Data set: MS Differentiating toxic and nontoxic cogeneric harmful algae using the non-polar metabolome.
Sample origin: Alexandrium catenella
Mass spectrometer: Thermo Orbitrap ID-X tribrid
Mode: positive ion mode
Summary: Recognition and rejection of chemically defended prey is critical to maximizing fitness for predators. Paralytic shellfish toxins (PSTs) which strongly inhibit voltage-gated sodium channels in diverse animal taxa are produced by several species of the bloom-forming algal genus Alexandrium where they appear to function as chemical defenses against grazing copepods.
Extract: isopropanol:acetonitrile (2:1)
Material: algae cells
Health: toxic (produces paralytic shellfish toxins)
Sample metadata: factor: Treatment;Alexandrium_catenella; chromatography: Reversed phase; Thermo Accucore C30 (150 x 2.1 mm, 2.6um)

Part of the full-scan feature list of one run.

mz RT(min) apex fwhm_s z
969.679 6.37 7.9e5 3 1
1034.802 6.38 3.4e6 4 1
964.724 6.38 2.3e6 4 1
1048.818 6.38 2.0e6 4 1
976.760 6.38 5.0e5 6 1
883.585 6.40 2.1e6 5 1
948.708 6.40 1.1e6 4 1
962.724 6.40 7.9e5 4 1
696.577 6.40 5.2e5 10 1
866.630 6.40 4.8e5 4 1
892.666 6.40 4.5e5 3 -
905.641 6.40 3.8e5 5 1
966.572 6.41 2.9e6 4 -
842.687 6.41 5.2e5 4 1
1070.823 6.42 2.2e6 4 1
989.561 6.42 1.8e6 4 1
907.522 6.42 1.1e6 4 1
880.722 6.42 5.4e5 4 1
868.703 6.42 5.3e5 4 1
852.693 6.43 1.0e6 6 1
1092.738 6.43 7.6e5 4 1
962.802 6.43 4.9e5 4 1
936.786 6.43 4.5e5 4 1
1066.770 6.43 4.3e5 5 1
1335.849 6.43 4.2e5 4 1
948.786 6.44 1.2e6 4 1
854.630 6.44 7.2e5 6 1
738.624 6.44 4.5e5 6 -
712.609 6.44 4.3e5 7 -
832.241 6.45 2.6e6 4 1
883.664 6.45 1.5e6 4 1
906.739 6.45 1.1e6 4 1
857.648 6.45 8.6e5 4 1
878.708 6.46 1.7e6 4 1
1160.003 6.46 1.3e6 3 1
413.266 6.46 7.6e5 22 1
904.702 6.46 5.9e5 4 -
1162.885 6.46 5.6e5 4 1
859.252 6.46 4.3e5 3 1
591.496 6.46 2.2e6 4 1
586.541 6.46 1.6e6 4 1
1094.753 6.46 7.5e5 4 1
960.786 6.46 5.5e5 6 1
551.503 6.46 4.0e5 4 1
972.765 6.46 4.0e5 7 1
1186.018 6.47 3.8e6 3 1
890.708 6.47 1.0e6 4 1
1066.755 6.47 9.9e5 4 1
1181.063 6.47 9.4e5 3 1
920.698 6.47 7.9e5 5 -
888.672 6.47 6.4e5 4 1
722.593 6.47 4.0e5 7 1
1207.079 6.48 2.4e6 3 1
947.716 6.48 1.0e6 12 -
685.499 6.48 7.4e5 5 -
640.588 6.48 6.6e5 4 1
899.818 6.48 6.2e5 3 1
1002.833 6.48 4.3e5 2 1
577.519 6.49 3.0e6 4 1
940.723 6.49 1.3e6 4 1
922.713 6.49 1.1e6 15 1
1248.901 6.49 7.6e5 4 1
1010.802 6.49 7.4e5 5 1
313.274 6.49 7.4e5 4 1
1104.063 6.49 7.2e5 3 1
876.671 6.49 6.9e5 7 -
554.598 6.49 6.0e5 4 1
633.486 6.49 4.5e5 3 -
905.706 6.49 4.3e5 7 -
595.530 6.49 4.0e5 4 1
766.635 6.49 3.9e5 4 -
610.661 6.50 3.3e6 4 1
743.559 6.50 9.1e5 4 1
339.289 6.50 7.6e5 4 1
748.609 6.51 8.1e5 4 -
1233.095 6.51 5.1e5 3 1
903.563 6.51 5.0e5 4 1
1024.818 6.51 3.9e5 6 1
643.527 6.52 3.3e6 4 1
1238.049 6.52 3.1e6 3 1
902.687 6.52 1.4e6 7 1
535.556 6.52 1.2e6 4 1
603.535 6.52 1.2e6 3 1
838.677 6.52 8.9e5 3 1
1264.065 6.52 8.0e5 3 1
636.677 6.52 6.6e5 4 1
622.661 6.52 6.1e5 4 1
693.564 6.52 6.0e5 3 1
816.614 6.52 5.3e5 4 1
1072.760 6.52 4.8e5 9 -
950.744 6.52 4.8e5 6 1
936.745 6.52 4.2e5 4 2
676.744 6.52 4.1e5 3 -
764.619 6.53 4.5e6 4 1
864.692 6.53 1.7e6 4 1
908.755 6.53 5.8e5 3 1
769.574 6.53 5.8e5 4 1
688.609 6.53 5.4e5 4 -
173.448 6.53 5.4e5 3 -
974.744 6.53 5.1e5 9 -
774.624 6.53 3.9e5 7 1
895.621 6.54 2.3e6 4 1
934.770 6.54 1.8e6 4 1
918.697 6.54 1.6e6 4 1
948.786 6.54 1.3e6 3 1
892.724 6.54 9.0e5 3 1
1304.882 6.54 8.4e5 4 1
1006.807 6.54 8.2e5 3 1
736.609 6.54 6.4e5 6 1
936.728 6.54 6.1e5 5 1
954.718 6.54 4.9e5 6 -
965.765 6.54 4.5e5 5 2
1046.838 6.54 4.3e5 3 1
1020.822 6.54 3.9e5 4 1
962.744 6.55 8.0e5 4 1
879.600 6.56 1.0e6 3 1
1032.823 6.56 6.5e5 4 1
790.655 6.56 5.2e5 2 1
990.776 6.56 3.9e5 6 -
762.625 6.57 1.5e6 5 1
840.671 6.57 7.5e5 4 1
742.656 6.57 6.3e5 3 1
1121.726 6.57 6.1e5 4 1
832.703 6.57 5.8e5 6 1
846.718 6.57 4.4e5 3 1
951.668 6.57 4.1e5 14 -
826.713 6.57 3.9e5 5 1
908.677 6.58 3.6e6 4 1
885.601 6.58 2.4e6 4 1
950.723 6.58 1.7e6 3 1
768.672 6.58 1.0e6 3 1
964.739 6.58 9.1e5 4 1
1113.873 6.58 4.9e5 3 -
932.695 6.58 3.2e6 4 1
1096.839 6.58 9.2e5 4 1
892.646 6.58 9.2e5 4 1
907.657 6.58 6.1e5 3 1
1000.683 6.58 5.5e5 4 1
800.640 6.58 4.9e5 4 1
790.656 6.58 4.4e5 3 1
1112.870 6.58 4.1e5 3 -
866.687 6.59 7.1e5 4 1
1016.740 6.59 4.8e5 4 1
888.708 6.59 4.8e5 4 -
832.645 6.60 1.7e6 3 1
809.569 6.60 1.2e6 3 1
874.692 6.60 6.9e5 3 -
875.696 6.60 6.7e5 3 -
1090.755 6.60 6.6e5 3 1
916.723 6.61 1.3e6 3 1
986.802 6.61 1.2e6 3 1
1000.817 6.61 8.4e5 3 1
977.684 6.61 7.7e5 8 1
948.728 6.61 6.2e5 3 -
1142.787 6.61 5.5e5 3 1
944.755 6.61 4.1e5 4 1
886.713 6.62 1.5e6 4 1
748.567 6.62 9.6e5 4 1
814.656 6.62 5.5e5 4 1
1204.932 6.62 5.2e5 3 1
810.682 6.62 4.9e5 4 1
1194.785 6.63 4.2e6 4 1
807.593 6.63 2.2e6 4 2
928.760 6.63 1.0e6 3 1
1199.740 6.63 4.1e5 3 1
971.695 6.64 2.1e6 3 1
1088.849 6.64 3.8e5 9 1
798.640 6.65 1.8e6 7 1
997.710 6.65 1.6e6 4 1
1386.848 6.65 8.5e5 3 1
862.656 6.65 4.9e5 3 1
914.687 6.65 4.6e5 5 1
1020.786 6.66 3.1e6 3 1
1242.860 6.66 1.1e6 4 1
1097.760 6.66 8.8e5 2 -
1369.821 6.66 8.2e5 4 1
967.616 6.66 7.4e5 4 1
1148.870 6.67 1.9e6 3 1
946.713 6.67 1.6e6 17 -
862.713 6.67 1.1e6 3 1
920.697 6.67 8.8e5 4 1
1054.721 6.67 7.0e5 3 1
1582.138 6.67 5.6e5 3 1
1048.818 6.67 5.1e5 5 1
1121.691 6.67 5.0e5 3 1
1068.736 6.67 5.0e5 3 1
932.791 6.67 5.0e5 4 1
688.609 6.67 4.8e5 6 -
1019.766 6.67 4.2e5 4 1
972.729 6.68 3.9e6 9 1
1599.084 6.68 3.8e6 3 1
956.734 6.68 2.7e6 6 1
904.703 6.68 1.4e6 5 -
930.719 6.68 1.3e6 13 1
1099.709 6.68 1.3e6 4 1
924.729 6.68 9.4e5 4 -
1188.850 6.68 8.9e5 4 1
907.722 6.68 6.1e5 3 -
879.691 6.68 4.2e5 3 -
1092.771 6.68 3.9e5 3 1
858.661 6.69 2.3e6 3 1
928.702 6.69 1.4e6 4 1
1120.769 6.69 1.2e6 4 1
914.723 6.69 1.1e6 2 1
835.585 6.69 9.1e5 4 1
984.765 6.69 5.4e5 5 1
998.781 6.69 4.4e5 5 -
911.616 6.69 4.0e6 3 1
990.755 6.69 3.6e6 3 1
900.708 6.69 1.9e6 3 1
766.656 6.69 1.5e6 3 1
933.672 6.69 1.5e6 3 1
842.630 6.69 1.2e6 3 1
740.640 6.69 1.1e6 3 1
948.729 6.69 1.0e6 7 1
894.661 6.69 9.5e5 3 1
962.723 6.69 4.5e5 3 1
890.709 6.69 4.2e5 4 1
806.687 6.69 3.8e5 4 -
906.260 6.70 3.0e6 3 1
902.688 6.70 1.1e6 7 -
800.604 6.70 1.1e6 4 -
905.707 6.70 1.0e6 6 -
873.701 6.70 7.8e5 7 1
751.562 6.70 5.5e5 3 -
852.729 6.70 4.9e5 3 -
806.630 6.71 2.3e6 3 1
954.718 6.71 2.2e6 7 1
1190.917 6.71 1.5e6 4 1
1024.797 6.71 8.9e5 3 1
786.587 6.71 4.0e5 4 -
887.569 6.72 3.2e6 3 1
1138.834 6.72 1.9e6 4 1
1801.355 6.72 7.9e5 3 1
788.640 6.72 6.7e5 4 1
1002.698 6.72 6.2e5 4 1
1155.860 6.72 5.1e5 3 -
919.739 6.72 5.0e5 4 -
782.645 6.73 1.5e6 4 1
1026.776 6.73 7.5e5 4 1
1824.450 6.73 5.9e5 2 1
920.620 6.73 3.8e5 3 -
904.939 6.73 3.8e5 3 -
593.598 6.74 3.0e6 4 1
694.719 6.74 2.1e6 4 1
680.703 6.74 2.0e6 3 1
1761.403 6.74 1.6e6 2 1
1238.865 6.74 1.5e6 3 1
1289.864 6.74 1.4e6 3 1
1407.005 6.74 1.0e6 3 1
903.691 6.74 9.5e5 6 -
1272.838 6.74 7.9e5 3 1
1098.854 6.74 7.6e5 3 1
1255.892 6.74 6.5e5 2 -
1022.753 6.74 4.3e5 6 -
856.645 6.75 2.8e6 3 1
1787.418 6.75 2.4e6 3 1
1118.787 6.75 1.9e6 3 1
920.755 6.75 1.8e6 3 1
897.680 6.75 1.6e6 4 1
872.698 6.75 1.5e6 8 -
812.698 6.75 1.5e6 3 1
876.671 6.75 1.2e6 3 1
871.664 6.75 1.2e6 3 1
900.672 6.75 7.4e5 3 1
895.736 6.75 6.6e5 3 -
910.693 6.76 3.5e6 3 1
888.620 6.76 2.9e6 3 -
930.661 6.76 9.1e5 3 1
654.567 6.76 6.3e5 2 -
1004.792 6.76 5.8e5 6 -
1094.786 6.77 4.5e6 3 1
903.564 6.77 3.4e6 3 1
887.616 6.77 3.1e6 3 -
802.656 6.77 1.2e6 4 1
818.630 6.77 8.2e5 3 1
840.671 6.77 6.6e5 3 -
949.789 6.77 4.9e5 2 -
1405.074 6.77 4.3e5 3 -
966.754 6.78 4.7e6 3 1
906.740 6.78 2.8e6 3 1
894.730 6.78 2.2e6 5 1
880.724 6.78 1.7e6 3 1
960.729 6.78 1.2e6 2 1
834.712 6.78 1.0e6 3 1
1827.371 6.78 1.0e6 3 1
1030.807 6.78 8.3e5 3 -
844.645 6.78 7.1e5 3 1
1803.263 6.78 7.0e5 4 -
1005.794 6.78 6.2e5 2 -
804.672 6.78 5.4e5 9 -
939.727 6.78 4.6e5 2 -
924.631 6.78 4.5e5 4 -
943.743 6.78 4.3e5 14 -
988.739 6.79 3.7e6 4 1
978.755 6.79 2.0e6 3 1
1797.303 6.79 2.0e6 3 1
854.687 6.79 1.9e6 5 1
1332.913 6.79 1.7e6 4 1
714.603 6.79 1.1e6 5 -
740.640 6.79 1.1e6 3 1
992.770 6.79 1.0e6 4 1
954.609 6.79 9.3e5 4 -
973.703 6.79 8.7e5 4 1
647.459 6.79 8.5e5 5 1
1853.278 6.80 3.0e6 3 1
173.448 6.80 1.6e6 6 -
279.159 6.80 9.9e5 2 -
924.766 6.80 9.7e5 4 1
899.717 6.80 5.0e5 14 -
1850.617 6.80 4.9e5 6 -
641.457 6.80 4.6e5 3 -
940.827 6.80 4.5e5 4 -
913.632 6.80 4.1e5 5 -
848.698 6.80 3.9e5 4 -
959.687 6.80 4.6e6 4 1
920.677 6.80 2.6e6 4 1
1852.274 6.80 1.6e6 4 -
856.703 6.80 1.3e6 8 1
974.723 6.80 1.1e6 4 -
1824.321 6.80 1.0e6 3 -
766.656 6.80 1.0e6 4 -
985.703 6.80 7.2e5 3 -
958.692 6.80 6.4e5 4 -
1216.933 6.80 5.7e5 4 1
1823.319 6.80 5.0e5 2 -
680.481 6.80 3.9e5 9 -
910.683 6.81 3.0e6 5 -
914.746 6.81 2.2e6 2 1
944.754 6.81 1.5e6 4 1
975.727 6.81 1.2e6 5 -
919.745 6.81 1.2e6 9 -
968.756 6.81 1.2e6 9 1
854.745 6.81 9.9e5 2 1
1014.776 6.81 7.7e5 2 -
946.692 6.81 7.5e5 4 -
954.776 6.81 7.1e5 5 1
898.750 6.81 6.7e5 6 -
874.713 6.81 6.7e5 9 1
971.774 6.81 5.6e5 9 -
1003.836 6.81 4.8e5 6 -
980.762 6.81 4.5e5 3 -
884.732 6.81 4.0e5 5 -
810.718 6.81 3.9e5 4 -
887.568 6.82 2.9e6 3 1
1232.964 6.82 2.6e6 3 1
958.749 6.82 1.9e6 9 1
508.545 6.82 1.6e6 4 -
924.730 6.82 1.3e6 6 1
977.764 6.82 1.3e6 3 -
1149.758 6.82 1.2e6 3 1
1009.768 6.82 1.1e6 3 -
988.818 6.82 1.0e6 4 1
898.714 6.82 9.4e5 5 -
942.739 6.82 7.5e5 17 -
906.719 6.82 7.5e5 22 1
964.760 6.82 6.9e5 2 -
938.780 6.82 6.1e5 5 -
996.823 6.82 5.7e5 4 -
987.769 6.82 5.6e5 11 -
765.578 6.82 5.2e5 2 -
1020.823 6.82 5.1e5 4 -
885.717 6.82 5.0e5 2 -
974.838 6.82 4.5e5 2 -
950.744 6.83 2.9e6 4 1
1064.849 6.83 2.1e6 8 -
974.744 6.83 1.9e6 7 1
371.316 6.83 1.5e6 36 1
1090.865 6.83 1.2e6 4 1
1078.865 6.83 1.1e6 3 1
1008.765 6.83 1.0e6 4 -
1285.016 6.83 9.0e5 2 -
953.605 6.83 8.5e5 5 -
1535.173 6.83 7.8e5 2 1
750.559 6.83 7.8e5 32 -
764.575 6.83 6.5e5 3 -
1002.834 6.83 4.2e5 4 -
1212.113 6.83 4.2e5 2 -
1044.771 6.84 4.1e6 3 1
994.771 6.84 4.0e6 7 -
619.527 6.84 2.1e6 3 1
1020.789 6.84 2.1e6 7 1
1216.065 6.84 1.8e6 2 -
579.535 6.84 1.1e6 2 -
764.640 6.84 8.7e5 3 1
1627.115 6.84 8.7e5 2 -
860.633 6.84 8.4e5 4 2
931.701 6.84 6.2e5 6 -
860.734 6.84 5.9e5 3 -
1202.917 6.84 5.9e5 3 -
880.703 6.84 4.2e5 14 -
537.572 6.85 3.7e6 3 1
624.677 6.85 2.3e6 4 1
638.692 6.85 1.5e6 3 1
1005.716 6.85 1.3e6 4 1
1007.289 6.85 1.1e6 3 1
890.635 6.85 1.0e6 3 -
640.588 6.85 9.6e5 3 -
834.682 6.85 9.2e5 2 1
1071.842 6.85 7.3e5 6 -
